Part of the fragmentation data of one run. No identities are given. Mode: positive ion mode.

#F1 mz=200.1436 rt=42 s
mz: 53.937, 55.931, 56.942, 56.967, 72.932, 73.937, 77.035, 111.891, 118.916, 155.072, 155.895
height: 51, 28, 100, 58, 23, 33, 50, 4, 18, 23, 13

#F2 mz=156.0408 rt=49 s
mz: 51.023, 55.957, 56.966, 66.962, 115.105, 115.156, 139.901
height: 47, 17, 32, 3, 100, 7, 12

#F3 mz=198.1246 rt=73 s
mz: 51.015, 52.024, 53.032, 55.928, 58.992, 65.029, 74.004, 75.018, 77.030, 78.027, 78.035, 81.025, 84.978, 102.035, 104.041, 115.042, 128.042, 139.033, 153.056, 180.064
height: 25, 12, 28, 36, 17, 100, 32, 30, 11, 10, 39, 21, 11, 6, 10, 26, 32, 26, 18, 18

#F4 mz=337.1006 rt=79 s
mz: 55.055, 56.942, 56.964, 58.063, 70.061, 74.933, 79.054, 88.910, 94.956, 107.082, 118.930, 128.061, 165.067, 168.079, 171.956, 174.031, 181.024, 195.101, 262.114
height: 28, 36, 67, 100, 20, 41, 23, 14, 14, 23, 28, 42, 29, 14, 7, 11, 62, 27, 5

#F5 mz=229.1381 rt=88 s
mz: 51.018, 53.037, 55.925, 63.015, 65.032, 68.959, 74.007, 75.014, 77.028, 78.034, 79.034, 81.048, 85.954, 91.047, 93.033, 102.021, 103.040, 108.970, 126.033, 127.042, 140.035, 153.044, 155.053, 156.049, 170.082, 202.058
height: 44, 3, 3, 8, 14, 3, 100, 18, 19, 7, 6, 7, 9, 4, 3, 3, 6, 6, 11, 13, 7, 14, 5, 5, 4, 5

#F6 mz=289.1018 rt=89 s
mz: 55.012, 56.957, 58.058, 59.043, 65.027, 69.063, 77.030, 78.025, 79.046, 81.949, 82.941, 91.045, 95.062, 106.060, 113.028, 127.038, 128.046, 130.056, 133.074, 134.081, 140.032, 143.062, 145.038, 146.078, 147.064, 154.049, 155.066, 262.089
height: 21, 22, 15, 20, 14, 9, 46, 25, 21, 25, 13, 100, 20, 48, 16, 21, 27, 13, 14, 10, 23, 12, 10, 17, 13, 9, 15, 9

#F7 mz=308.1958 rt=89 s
mz: 55.048, 56.007, 56.043, 57.049, 58.059, 59.061, 65.034, 68.953, 78.034, 84.036, 86.049, 89.026, 92.953, 109.064, 115.038, 116.038, 134.047, 136.062, 138.935, 139.087, 145.080, 156.062, 158.042, 182.071, 189.048, 253.127, 263.877
height: 6, 21, 88, 6, 100, 6, 3, 3, 4, 93, 4, 5, 3, 3, 5, 3, 3, 3, 2, 2, 2, 2, 4, 3, 3, 5, 5

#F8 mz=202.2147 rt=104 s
mz: 55.052, 58.064, 60.979, 65.038, 68.047, 68.997, 77.004, 77.037, 89.034, 91.050, 92.064, 102.045, 106.137, 115.050, 130.062, 131.072, 142.869
height: 36, 77, 11, 24, 20, 36, 43, 69, 100, 15, 5, 37, 17, 69, 45, 31, 25

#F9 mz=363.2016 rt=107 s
mz: 55.017, 62.928, 69.031, 69.067, 70.957, 91.050, 92.057, 98.092, 101.104, 119.055, 120.041, 120.966, 123.064, 123.083, 136.071, 140.044, 144.079, 145.064, 154.059, 162.091, 168.070, 202.075, 236.106, 261.089
height: 19, 15, 59, 100, 48, 44, 54, 60, 40, 51, 16, 28, 42, 61, 48, 23, 42, 26, 4, 24, 22, 45, 20, 20

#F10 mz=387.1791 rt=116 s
mz: 51.015, 65.031, 77.031, 78.031, 79.045, 91.044, 93.059, 103.043, 104.048, 105.058, 106.061
height: 3, 4, 34, 2, 39, 7, 2, 21, 2, 100, 10

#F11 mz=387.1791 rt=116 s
mz: 51.016, 55.049, 65.031, 77.030, 79.045, 80.050, 91.043, 103.042, 104.050, 105.059, 106.062
height: 3, 2, 7, 45, 49, 4, 10, 25, 3, 100, 9

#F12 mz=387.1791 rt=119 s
mz: 51.017, 65.032, 77.030, 78.034, 79.045, 80.048, 91.044, 103.043, 105.058, 106.061
height: 4, 2, 49, 3, 43, 3, 7, 20, 100, 6

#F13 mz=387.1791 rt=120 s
mz: 65.029, 77.030, 79.046, 91.045, 93.063, 103.043, 105.059, 106.060
height: 3, 46, 53, 7, 3, 28, 100, 6

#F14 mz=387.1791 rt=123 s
mz: 51.017, 77.030, 79.045, 91.042, 99.032, 103.041, 104.047, 105.058, 106.060
height: 5, 36, 49, 10, 2, 16, 3, 100, 8

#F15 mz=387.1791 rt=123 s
mz: 51.017, 53.031, 77.030, 78.035, 79.045, 80.049, 91.044, 103.042, 105.058, 106.061
height: 9, 2, 52, 3, 51, 5, 11, 26, 100, 10

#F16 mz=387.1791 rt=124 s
mz: 51.018, 65.031, 77.030, 79.045, 80.048, 91.044, 103.042, 105.059, 106.061
height: 4, 4, 45, 44, 3, 7, 20, 100, 7

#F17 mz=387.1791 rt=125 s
mz: 65.030, 77.030, 78.034, 79.046, 80.049, 91.044, 103.043, 105.059, 106.061
height: 3, 45, 4, 44, 2, 11, 15, 100, 6

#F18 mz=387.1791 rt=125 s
mz: 51.017, 77.030, 78.034, 79.045, 91.045, 103.042, 104.044, 105.058, 106.060
height: 4, 31, 3, 27, 5, 14, 2, 100, 10

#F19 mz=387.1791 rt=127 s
mz: 77.030, 78.033, 79.045, 80.048, 91.043, 103.043, 105.059, 106.060
height: 53, 3, 51, 4, 7, 22, 100, 6

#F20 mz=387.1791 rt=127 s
mz: 51.017, 52.019, 65.031, 77.029, 78.034, 79.045, 91.042, 103.042, 104.047, 105.057, 106.060, 256.202
height: 6, 2, 3, 49, 8, 54, 4, 17, 4, 100, 8, 3

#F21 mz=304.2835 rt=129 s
mz: 54.033, 56.043, 57.046, 57.063, 58.068, 74.048, 88.066, 167.056
height: 7, 100, 33, 64, 23, 58, 74, 4

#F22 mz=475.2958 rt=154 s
mz: 55.063, 57.051, 57.080, 58.082, 77.051, 91.068, 95.066, 104.081, 105.090, 117.094, 119.104, 146.128, 147.140, 151.085, 152.087, 153.094, 154.097, 175.042, 215.059, 216.062, 217.156, 233.074, 251.088, 433.871
height: 9, 2, 100, 6, 30, 17, 5, 4, 3, 2, 4, 3, 7, 4, 15, 17, 4, 13, 5, 4, 3, 2, 16, 3

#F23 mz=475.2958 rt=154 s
mz: 55.063, 57.080, 77.052, 81.082, 91.069, 95.067, 104.078, 105.086, 117.088, 119.105, 132.115, 145.126, 147.140, 152.086, 153.097, 154.094, 157.036, 175.047, 215.062, 233.071, 251.087, 253.085
height: 3, 100, 28, 4, 10, 10, 4, 4, 3, 6, 3, 2, 6, 5, 9, 4, 4, 10, 6, 2, 13, 2

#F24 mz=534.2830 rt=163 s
mz: 51.017, 55.047, 57.062, 69.026, 71.039, 77.031, 79.045, 83.041, 84.047, 85.019, 91.045, 93.062, 103.043, 105.059, 106.060, 107.063, 111.031, 119.036, 121.049, 131.068
height: 4, 8, 4, 10, 3, 8, 8, 16, 3, 10, 8, 11, 3, 100, 10, 2, 3, 9, 4, 2

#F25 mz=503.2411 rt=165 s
mz: 69.031, 77.038, 79.054, 91.054, 103.054, 104.059, 105.069, 106.074, 117.068, 119.046, 119.085, 120.088, 133.063
height: 6, 13, 17, 12, 10, 2, 100, 9, 2, 6, 45, 5, 4

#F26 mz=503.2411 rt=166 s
mz: 53.031, 55.049, 65.032, 69.026, 77.031, 79.045, 80.047, 86.024, 91.045, 92.050, 93.061, 103.043, 104.052, 105.059, 106.063, 115.042, 117.060, 119.039, 119.073, 120.074, 133.050
height: 2, 4, 8, 3, 15, 20, 2, 3, 35, 4, 2, 14, 8, 100, 5, 3, 5, 5, 65, 10, 6

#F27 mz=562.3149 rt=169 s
mz: 55.052, 57.031, 57.069, 65.036, 67.054, 69.031, 69.069, 71.047, 77.037, 79.054, 81.030, 82.072, 83.047, 85.031, 91.055, 93.067, 105.069, 106.073, 107.082, 117.067, 119.045, 119.085, 120.088, 121.093, 133.067, 135.073, 144.094, 346.851
height: 11, 10, 4, 6, 4, 4, 3, 5, 11, 5, 4, 6, 9, 11, 18, 4, 35, 3, 8, 4, 5, 100, 15, 4, 5, 4, 5, 4

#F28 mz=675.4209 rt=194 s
mz: 55.056, 57.036, 69.033, 71.012, 81.071, 83.054, 86.028, 91.052, 107.084, 108.013, 119.084, 133.060, 133.103, 135.078, 138.126, 157.061, 162.097, 204.153, 213.156, 215.055, 675.430
height: 17, 36, 10, 33, 34, 12, 16, 33, 56, 18, 100, 17, 4, 19, 4, 5, 15, 16, 16, 8, 2

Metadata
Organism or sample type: Antarctic bacteria
Acquired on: Agilent QTOF
Run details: medium: ES; treatment: lipopolysaccharide (LPS)
Title: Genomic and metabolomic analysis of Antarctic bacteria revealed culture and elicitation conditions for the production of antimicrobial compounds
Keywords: Metabolome, Antarctic, Bacteria
Accession: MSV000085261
